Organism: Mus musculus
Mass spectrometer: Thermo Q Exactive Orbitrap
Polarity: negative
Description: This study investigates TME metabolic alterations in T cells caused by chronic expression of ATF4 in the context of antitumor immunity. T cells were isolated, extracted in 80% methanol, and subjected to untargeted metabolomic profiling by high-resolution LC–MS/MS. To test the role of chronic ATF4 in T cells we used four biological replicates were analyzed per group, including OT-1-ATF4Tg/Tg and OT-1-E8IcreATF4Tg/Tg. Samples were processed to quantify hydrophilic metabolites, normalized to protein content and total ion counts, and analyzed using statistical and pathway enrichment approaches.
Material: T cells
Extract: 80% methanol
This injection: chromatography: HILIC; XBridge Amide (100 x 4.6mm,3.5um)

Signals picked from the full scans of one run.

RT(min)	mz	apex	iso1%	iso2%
3.10	341.270	1.6e5	-	-
3.10	353.306	1.4e5	-	-
3.10	89.996	1.1e5	-	-
3.10	339.291	1.1e5	-	-
3.10	377.194	8.3e4	-	-
3.12	281.151	4.6e5	-	-
3.12	337.236	3.7e5	-	-
3.12	151.088	3.2e5	-	-
3.12	316.213	3.0e5	-	-
3.12	327.254	2.8e5	-	-
3.12	191.108	2.8e5	-	-
3.12	177.092	2.5e5	-	-
3.12	129.931	2.3e5	-	-
3.12	301.218	1.8e5	-	-
3.12	325.275	1.6e5	-	-
3.12	88.936	1.6e5	-	-
3.12	208.083	1.4e5	-	-
3.12	130.104	1.4e5	-	-
3.12	197.808	1.3e5	-	-
3.12	319.130	1.1e5	-	-
3.12	180.067	1.1e5	-	-
3.12	144.042	9.8e4	-	-
3.12	224.104	9.5e4	-	-
3.12	220.083	9.1e4	-	-
3.12	437.241	6.9e4	-	-
3.12	239.165	6.2e4	-	-
3.12	369.302	4.7e4	-	-
3.12	506.323	4.4e4	-	-
3.15	163.077	4.4e5	-	-
3.15	301.239	4.1e5	-	-
3.15	299.202	3.7e5	-	-
3.15	269.131	3.5e5	-	-
3.15	255.244	3.2e5	-	-
3.15	271.228	2.2e5	-	-
3.15	199.134	1.8e5	-	-
3.15	210.963	1.8e5	-	-
3.15	248.080	1.5e5	-	-
3.15	131.093	1.5e5	-	-
3.15	136.892	1.5e5	-	-
3.15	355.322	1.4e5	-	-
